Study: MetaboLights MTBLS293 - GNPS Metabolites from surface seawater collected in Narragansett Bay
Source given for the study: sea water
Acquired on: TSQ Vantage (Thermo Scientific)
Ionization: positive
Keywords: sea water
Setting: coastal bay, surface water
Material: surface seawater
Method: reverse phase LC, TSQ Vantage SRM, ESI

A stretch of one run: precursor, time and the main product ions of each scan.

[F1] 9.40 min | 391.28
149.03 [100]
151.05 [58]
278.91 [43]
150.00 [39]
352.10 [38]
280.88 [32]
168.07 [31]
357.52 [29]
309.06 [20]
373.34 [20]

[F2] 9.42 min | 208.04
166.90 [100]
184.88 [30]
190.85 [22]
190.02 [14]
208.04 [10]
149.01 [10]
166.27 [10]
126.00 [9]
125.17 [4]
120.97 [4]

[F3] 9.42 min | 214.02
172.92 [100]
196.09 [61]
158.02 [55]
163.21 [31]
197.03 [26]
168.14 [22]
214.24 [17]
194.94 [16]
87.92 [14]
195.56 [14]

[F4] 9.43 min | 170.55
88.89 [100]
71.89 [16]
152.04 [9]
152.88 [4]
128.86 [3]
128.10 [3]
149.66 [3]
124.04 [2]
142.12 [2]
138.80 [1]

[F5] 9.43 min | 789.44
640.24 [100]
650.61 [73]
771.19 [64]
529.28 [60]
772.34 [48]
511.17 [46]
752.82 [36]
609.46 [33]
612.57 [27]
394.26 [24]

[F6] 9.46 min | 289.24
271.13 [100]
247.91 [79]
220.94 [53]
242.86 [36]
145.03 [31]
289.30 [25]
189.24 [19]
253.00 [13]
203.02 [13]
257.22 [13]

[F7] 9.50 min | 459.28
176.93 [100]
415.20 [58]
353.25 [36]
133.00 [34]
221.02 [30]
371.28 [27]
309.17 [25]
265.17 [22]
441.08 [16]
327.01 [10]

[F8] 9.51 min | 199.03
157.86 [100]
199.15 [86]
96.98 [64]
82.95 [59]
107.03 [37]
68.91 [35]
120.97 [32]
80.95 [31]
181.13 [28]
94.97 [24]

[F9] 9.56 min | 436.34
392.03 [100]
390.96 [26]
419.14 [12]
420.03 [5]
428.22 [5]
359.46 [5]
272.05 [4]
275.24 [3]
280.09 [3]
401.25 [2]

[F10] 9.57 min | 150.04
129.38 [100]
138.26 [44]
105.76 [12]
150.07 [6]
131.97 [3]
121.95 [3]
147.07 [2]
132.96 [1]
137.51 [1]
121.03 [1]

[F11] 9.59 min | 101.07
59.95 [100]
58.86 [43]
83.02 [29]
84.08 [6]
55.01 [6]
91.95 [5]
88.96 [5]

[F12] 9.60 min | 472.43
427.14 [100]
437.00 [45]
213.22 [31]
455.22 [31]
414.54 [31]
357.70 [19]
435.84 [18]
419.00 [16]
390.99 [16]
260.45 [14]

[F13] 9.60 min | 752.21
569.16 [100]
657.15 [60]
386.02 [56]
569.76 [40]
488.62 [23]
671.17 [22]
735.76 [21]
515.49 [15]
537.64 [13]
659.08 [12]

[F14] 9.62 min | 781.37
598.09 [100]
580.13 [88]
670.70 [54]
743.23 [39]
676.47 [30]
598.59 [26]
469.24 [24]
696.73 [23]
726.81 [21]
330.14 [20]

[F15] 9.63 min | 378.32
360.99 [100]
289.11 [41]
360.34 [27]
342.12 [26]
144.86 [17]
217.40 [16]
216.80 [13]
166.06 [9]
328.16 [9]
333.12 [9]

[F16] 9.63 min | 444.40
426.16 [100]
427.08 [97]
399.17 [65]
429.88 [52]
402.85 [47]
391.16 [39]
435.22 [24]
408.80 [19]
245.37 [17]
381.25 [16]

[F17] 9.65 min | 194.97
153.87 [100]
134.99 [13]
177.00 [10]
138.07 [5]
57.90 [4]
133.06 [4]
88.89 [4]
152.87 [4]
195.02 [3]
172.02 [2]

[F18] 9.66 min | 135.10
88.89 [100]
117.01 [65]
72.91 [54]
114.51 [18]
106.95 [13]
62.79 [5]
112.48 [4]
123.29 [3]
92.35 [3]
93.08 [2]

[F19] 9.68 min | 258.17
213.01 [100]
216.87 [69]
240.73 [42]
239.24 [25]
221.64 [24]
237.05 [21]
241.24 [19]
188.06 [19]
240.11 [17]
217.72 [14]

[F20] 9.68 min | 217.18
199.18 [100]
175.91 [92]
156.12 [71]
217.04 [71]
127.07 [54]
170.87 [51]
173.05 [43]
155.16 [42]
172.10 [27]
72.96 [24]

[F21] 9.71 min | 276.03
234.88 [100]
259.00 [23]
257.25 [12]
240.98 [9]
230.10 [8]
247.29 [8]
252.55 [7]
258.03 [5]
228.66 [5]
188.13 [5]

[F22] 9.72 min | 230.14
188.96 [100]
212.79 [87]
230.20 [64]
213.34 [45]
187.29 [38]
185.16 [38]
212.15 [27]
124.00 [24]
215.73 [20]
218.18 [20]

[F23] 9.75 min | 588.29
579.45 [100]
543.16 [59]
553.05 [58]
456.17 [50]
357.19 [46]
390.98 [46]
516.86 [31]
569.49 [31]
506.93 [30]
355.33 [27]

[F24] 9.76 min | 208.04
166.84 [100]
184.97 [29]
190.03 [20]
149.06 [15]
162.11 [11]
193.10 [9]
164.06 [8]
147.29 [7]
208.02 [7]
189.10 [6]

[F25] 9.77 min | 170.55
152.03 [100]
152.95 [57]
134.88 [41]
88.87 [32]
142.05 [6]
107.06 [5]
124.99 [4]
71.82 [3]
124.03 [2]
150.03 [1]

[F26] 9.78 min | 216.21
197.96 [100]
174.86 [73]
216.09 [71]
199.13 [35]
171.18 [32]
173.16 [21]
174.23 [12]
184.97 [11]
201.23 [8]
128.21 [8]

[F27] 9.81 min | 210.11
168.88 [100]
210.03 [31]
173.89 [18]
192.94 [15]
154.01 [15]
192.07 [12]
194.24 [10]
165.09 [9]
134.98 [9]
168.03 [6]

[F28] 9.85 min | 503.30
177.00 [100]
415.19 [85]
221.06 [72]
459.21 [70]
309.22 [48]
397.00 [44]
265.22 [33]
353.30 [25]
327.10 [24]
371.21 [23]

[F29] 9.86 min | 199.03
199.14 [100]
157.87 [73]
96.96 [58]
82.97 [52]
94.99 [36]
120.98 [36]
106.98 [33]
99.95 [31]
92.99 [31]
80.95 [29]

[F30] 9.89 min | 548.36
503.22 [100]
504.12 [99]
531.78 [37]
416.27 [16]
398.10 [10]
481.95 [7]
512.64 [7]
177.13 [5]
460.03 [5]
228.87 [3]

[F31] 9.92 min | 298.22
281.18 [100]
298.34 [23]
253.12 [14]
280.18 [6]
266.01 [5]
136.07 [4]
202.12 [3]
256.81 [2]
282.17 [2]
215.92 [2]

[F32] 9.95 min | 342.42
261.10 [100]
278.89 [15]
324.24 [14]
325.03 [10]
162.30 [9]
296.12 [9]
314.17 [8]
307.02 [7]
271.06 [7]
294.35 [5]

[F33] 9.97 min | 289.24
247.87 [100]
270.92 [48]
271.55 [30]
232.82 [23]
144.76 [20]
230.01 [16]
149.24 [13]
226.21 [12]
244.28 [12]
253.85 [11]

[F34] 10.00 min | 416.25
399.08 [100]
371.11 [19]
381.14 [12]
397.97 [10]
380.60 [5]
363.40 [3]
277.43 [2]
209.83 [2]
369.69 [2]
384.93 [2]

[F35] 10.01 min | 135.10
116.90 [100]
88.89 [70]
72.90 [57]
106.99 [22]
113.94 [10]
122.90 [7]
114.63 [7]
79.00 [5]
135.03 [3]
113.36 [3]

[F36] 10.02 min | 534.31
518.16 [100]
517.00 [14]
500.34 [11]
517.61 [6]
323.07 [3]
324.06 [3]
367.17 [3]
499.09 [2]
368.14 [2]
499.80 [2]

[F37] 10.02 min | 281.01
263.10 [100]
146.99 [65]
240.04 [37]
161.14 [36]
262.24 [35]
236.04 [27]
209.02 [25]
102.87 [25]
234.72 [23]
245.12 [21]

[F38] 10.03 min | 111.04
90.24 [100]
99.31 [41]
98.77 [15]
89.42 [9]
68.86 [3]
82.95 [2]
110.92 [2]
99.98 [1]

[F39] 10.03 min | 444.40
431.85 [100]
429.55 [97]
370.93 [96]
377.05 [79]
399.37 [77]
426.93 [76]
205.16 [68]
408.70 [67]
435.14 [64]
419.91 [61]

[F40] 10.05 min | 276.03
234.98 [100]
240.94 [17]
259.14 [13]
217.21 [10]
258.25 [9]
234.39 [7]
248.23 [4]
215.06 [4]
232.13 [4]
149.31 [3]

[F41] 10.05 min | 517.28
411.03 [100]
499.14 [98]
386.05 [59]
279.15 [38]
313.05 [37]
221.16 [37]
496.00 [34]
480.93 [29]
380.75 [27]
235.08 [27]

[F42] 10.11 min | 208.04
166.98 [100]
184.90 [26]
208.26 [18]
198.85 [14]
148.97 [12]
190.07 [9]
189.37 [8]
191.08 [8]
166.11 [7]
193.06 [5]

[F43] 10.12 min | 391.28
148.91 [100]
375.07 [70]
384.58 [64]
149.98 [46]
150.89 [42]
168.92 [35]
346.86 [33]
167.93 [25]
333.48 [21]
358.09 [19]

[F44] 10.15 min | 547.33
503.19 [100]
265.30 [94]
309.25 [83]
177.10 [81]
220.98 [44]
397.06 [38]
459.06 [35]
353.17 [34]
441.13 [30]
415.18 [28]

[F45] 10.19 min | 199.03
199.13 [100]
157.89 [99]
96.97 [72]
82.94 [68]
120.97 [46]
106.96 [40]
95.01 [39]
68.96 [36]
80.97 [36]
99.95 [30]

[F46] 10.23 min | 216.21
197.93 [100]
216.06 [65]
175.03 [60]
171.10 [20]
170.13 [9]
198.98 [8]
173.03 [8]
173.96 [4]
172.08 [3]
165.98 [3]

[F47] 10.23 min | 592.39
546.98 [100]
548.28 [71]
547.48 [22]
559.43 [16]
397.33 [14]
378.09 [13]
504.26 [13]
466.78 [10]
498.67 [9]
576.19 [9]

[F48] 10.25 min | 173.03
131.91 [100]
156.03 [56]
155.01 [25]
173.14 [7]
88.97 [3]
130.11 [2]
149.99 [2]
130.94 [2]
134.89 [1]
152.53 [1]

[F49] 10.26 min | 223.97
182.88 [100]
164.98 [49]
177.09 [36]
207.17 [25]
177.91 [23]
147.05 [19]
203.85 [15]
223.95 [12]
193.58 [10]
79.06 [10]

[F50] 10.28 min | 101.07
59.86 [100]
58.90 [34]
82.81 [17]
72.97 [15]
74.07 [3]
100.93 [3]
80.69 [2]

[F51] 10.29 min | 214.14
196.03 [100]
214.20 [43]
172.96 [27]
157.91 [25]
167.93 [18]
167.20 [17]
172.08 [12]
84.97 [10]
209.45 [9]
154.18 [9]

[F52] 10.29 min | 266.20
248.14 [100]
224.83 [74]
248.98 [71]
266.27 [42]
100.92 [31]
195.13 [26]
199.01 [25]
245.89 [23]
221.10 [16]
174.12 [16]

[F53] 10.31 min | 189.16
147.90 [100]
171.13 [36]
167.89 [34]
145.14 [21]
165.75 [11]
176.87 [11]
172.13 [9]
189.15 [9]
119.27 [8]
131.80 [6]

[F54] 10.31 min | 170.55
88.94 [100]
71.97 [13]
151.91 [11]
153.12 [7]
110.08 [7]
129.96 [6]
128.90 [5]
149.83 [5]
134.97 [3]
92.06 [3]

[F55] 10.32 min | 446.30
429.15 [100]
415.71 [11]
428.20 [11]
404.33 [7]
400.96 [6]
385.20 [5]
373.73 [4]
422.50 [3]
147.11 [3]
411.28 [3]

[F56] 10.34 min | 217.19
173.10 [100]
172.06 [25]
199.91 [10]
176.88 [10]
136.07 [3]
200.92 [3]
206.58 [2]
181.97 [1]
203.07 [1]

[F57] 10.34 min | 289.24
247.75 [100]
271.12 [54]
243.07 [35]
229.08 [23]
277.06 [20]
267.07 [15]
265.60 [13]
271.82 [12]
171.06 [11]
164.95 [11]

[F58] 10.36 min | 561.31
543.29 [100]
234.95 [71]
515.27 [63]
323.07 [60]
519.74 [52]
367.06 [52]
529.58 [47]
445.24 [38]
309.02 [33]
442.82 [32]

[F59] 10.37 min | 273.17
273.09 [100]
255.06 [34]
227.91 [14]
229.16 [11]
227.08 [7]
245.09 [6]
200.04 [6]
264.87 [6]
213.37 [5]
256.26 [4]

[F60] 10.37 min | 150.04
129.40 [100]
138.19 [46]
105.80 [17]
150.07 [9]
132.03 [6]
128.78 [6]
122.02 [3]
103.95 [3]
140.20 [2]
93.88 [2]

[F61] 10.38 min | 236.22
191.05 [100]
180.16 [59]
194.86 [35]
219.09 [32]
218.18 [32]
223.88 [22]
104.97 [19]
87.95 [19]
193.98 [15]
190.17 [14]

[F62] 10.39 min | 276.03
198.89 [100]
234.92 [68]
258.88 [67]
258.23 [43]
243.99 [18]
257.32 [8]
241.07 [4]
216.25 [3]
173.15 [3]
199.44 [3]

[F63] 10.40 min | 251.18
116.94 [100]
233.12 [59]
175.01 [56]
135.00 [49]
210.06 [14]
215.13 [11]
192.99 [11]
251.07 [11]
195.16 [11]
209.16 [10]

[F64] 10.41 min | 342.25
325.19 [100]
260.98 [39]
324.40 [29]
296.27 [7]
301.08 [5]
279.14 [4]
296.92 [3]
212.22 [3]
177.18 [3]
327.02 [2]

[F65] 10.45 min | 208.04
166.88 [100]
184.93 [26]
190.15 [20]
163.34 [11]
149.06 [8]
134.91 [7]
166.16 [6]
152.25 [5]
196.05 [4]
164.08 [3]

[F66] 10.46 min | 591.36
547.25 [100]
309.05 [79]
177.01 [78]
503.24 [67]
265.19 [62]
573.24 [60]
311.02 [58]
221.20 [48]
523.20 [45]
353.25 [41]

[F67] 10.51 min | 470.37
453.38 [100]
460.69 [21]
463.99 [20]
429.24 [14]
424.85 [13]
461.39 [12]
412.30 [11]
324.92 [10]
434.94 [9]
424.08 [8]

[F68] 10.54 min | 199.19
157.93 [100]
199.11 [63]
180.99 [17]
82.89 [7]
98.06 [5]
111.04 [4]
83.91 [4]
178.10 [3]
107.05 [3]
107.99 [3]

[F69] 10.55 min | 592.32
575.21 [100]
279.05 [32]
529.17 [28]
584.15 [26]
492.06 [20]
309.29 [17]
427.06 [14]
323.12 [14]
411.25 [13]
366.95 [9]

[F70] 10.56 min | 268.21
223.10 [100]
227.03 [83]
251.15 [73]
249.84 [50]
239.47 [21]
124.16 [19]
240.18 [13]
229.97 [12]
136.09 [11]
197.11 [10]

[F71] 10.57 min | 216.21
197.90 [100]
215.97 [43]
174.92 [15]
198.92 [10]
171.16 [6]
169.97 [4]
174.11 [4]
159.89 [2]
204.38 [2]
155.10 [2]

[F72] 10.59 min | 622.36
605.26 [100]
604.70 [18]
578.10 [10]
576.37 [7]
586.98 [5]
559.11 [4]
411.12 [4]
603.78 [4]
278.95 [3]
517.08 [3]

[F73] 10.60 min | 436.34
391.96 [100]
391.06 [29]
419.15 [14]
428.72 [11]
148.94 [4]
319.87 [4]
395.08 [4]
402.25 [3]
395.67 [3]
422.59 [3]

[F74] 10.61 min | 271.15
271.15 [100]
225.93 [24]
253.13 [19]
246.96 [13]
242.97 [7]
255.48 [6]
230.01 [6]
256.22 [5]
215.15 [5]
243.96 [4]

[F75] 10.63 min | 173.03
131.91 [100]
156.00 [17]
154.99 [16]
173.01 [6]
149.96 [4]
152.16 [3]
88.87 [2]
90.07 [2]
163.81 [1]
145.05 [1]

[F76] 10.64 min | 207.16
130.96 [100]
117.01 [25]
189.04 [24]
72.98 [23]
175.05 [13]
165.03 [12]
151.11 [10]
160.96 [8]
207.18 [7]
133.08 [4]

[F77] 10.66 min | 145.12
103.98 [100]
124.45 [62]
145.08 [51]
127.03 [51]
88.05 [22]
115.48 [20]
135.84 [16]
109.05 [15]
100.75 [13]
85.84 [11]

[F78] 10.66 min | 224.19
207.04 [100]
182.86 [69]
164.81 [42]
215.39 [25]
177.96 [19]
163.91 [15]
206.18 [15]
224.13 [13]
200.69 [9]
120.92 [9]

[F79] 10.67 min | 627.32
569.32 [100]
570.39 [21]
604.91 [8]
618.41 [5]
515.32 [3]
343.16 [3]
609.25 [3]
495.64 [3]
544.58 [2]
332.23 [2]

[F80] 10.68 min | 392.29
148.97 [100]
149.95 [63]
279.85 [46]
166.99 [27]
261.13 [24]
279.02 [22]
226.96 [13]
167.99 [12]
374.11 [9]
350.98 [6]

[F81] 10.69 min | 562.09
429.91 [100]
544.17 [78]
448.33 [76]
474.66 [66]
435.85 [54]
552.18 [52]
516.10 [47]
364.95 [44]
543.10 [43]
446.97 [35]

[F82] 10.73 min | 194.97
153.81 [100]
134.90 [15]
177.11 [11]
88.86 [10]
132.93 [8]
195.02 [5]
57.94 [4]
148.99 [4]
137.90 [4]
174.44 [3]

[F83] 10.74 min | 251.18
116.92 [100]
174.94 [68]
233.08 [25]
134.97 [13]
193.00 [10]
115.00 [10]
101.05 [7]
98.82 [2]
210.05 [2]
242.39 [2]

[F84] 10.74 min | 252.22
207.07 [100]
234.07 [12]
176.11 [11]
116.89 [9]
117.99 [6]
205.98 [4]
206.54 [4]
252.13 [4]
175.07 [3]
210.86 [3]

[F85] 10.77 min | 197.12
179.00 [100]
135.02 [62]
160.97 [13]
106.96 [4]
133.06 [3]
151.01 [2]
155.92 [2]
137.06 [1]
175.97 [1]

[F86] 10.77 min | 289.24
271.05 [100]
247.98 [59]
145.01 [36]
289.16 [28]
224.94 [23]
272.17 [21]
247.07 [15]
231.25 [13]
196.26 [10]
220.78 [10]

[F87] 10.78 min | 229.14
229.04 [100]
211.00 [34]
188.00 [21]
186.86 [11]
146.83 [8]
151.00 [8]
208.68 [6]
129.16 [6]
95.02 [4]
183.01 [4]

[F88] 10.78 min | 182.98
141.84 [100]
154.99 [17]
165.09 [12]
122.90 [3]
147.23 [3]
118.98 [2]
162.30 [2]
109.08 [2]
166.05 [1]
173.62 [1]

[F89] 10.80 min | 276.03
234.91 [100]
258.10 [20]
259.18 [17]
252.51 [16]
276.18 [12]
256.99 [9]
106.16 [5]
232.23 [4]
214.24 [4]
240.94 [4]

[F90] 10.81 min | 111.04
90.42 [100]
89.89 [37]
99.37 [36]
98.74 [18]
89.35 [7]
68.88 [4]
110.75 [2]
82.90 [2]
91.11 [1]

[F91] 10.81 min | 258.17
216.82 [100]
240.99 [78]
240.10 [56]
213.07 [30]
258.42 [29]
171.05 [21]
193.11 [18]
237.42 [17]
249.13 [16]
174.07 [16]

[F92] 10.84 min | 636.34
619.23 [100]
617.86 [55]
235.21 [27]
526.08 [20]
367.39 [20]
560.24 [17]
561.37 [15]
573.11 [12]
411.39 [12]
255.12 [11]

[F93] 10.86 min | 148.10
148.09 [100]
126.90 [48]
130.19 [31]
135.96 [11]
120.08 [10]
139.22 [9]
102.28 [8]
61.00 [3]
120.92 [3]
103.83 [2]

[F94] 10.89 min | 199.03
199.15 [100]
157.92 [88]
96.98 [64]
82.92 [58]
121.00 [36]
106.93 [35]
80.92 [32]
92.92 [30]
68.88 [29]
94.98 [26]

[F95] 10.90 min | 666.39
650.22 [100]
649.20 [72]
631.18 [12]
353.04 [6]
397.16 [6]
562.41 [4]
398.40 [4]
517.05 [4]
459.23 [4]
235.01 [4]

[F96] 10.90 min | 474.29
457.18 [100]
465.79 [48]
456.42 [37]
345.42 [14]
438.04 [13]
406.15 [11]
379.09 [9]
286.98 [9]
433.05 [8]
427.74 [8]

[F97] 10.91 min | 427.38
268.92 [100]
287.09 [44]
128.94 [33]
409.16 [24]
410.29 [11]
315.21 [11]
140.94 [10]
147.24 [7]
369.22 [6]
334.98 [6]

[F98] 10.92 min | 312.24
295.23 [100]
294.59 [37]
312.39 [28]
253.07 [19]
266.05 [11]
267.02 [10]
188.56 [9]
236.23 [8]
269.91 [8]
176.25 [7]

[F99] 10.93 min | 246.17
229.06 [100]
204.74 [35]
225.99 [31]
246.27 [30]
228.25 [26]
171.17 [23]
201.00 [21]
188.10 [16]
227.74 [14]
183.14 [11]

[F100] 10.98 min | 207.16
130.97 [100]
72.87 [52]
188.98 [38]
206.97 [9]
165.13 [8]
179.14 [7]
117.03 [7]
149.05 [6]
166.07 [4]
161.10 [3]
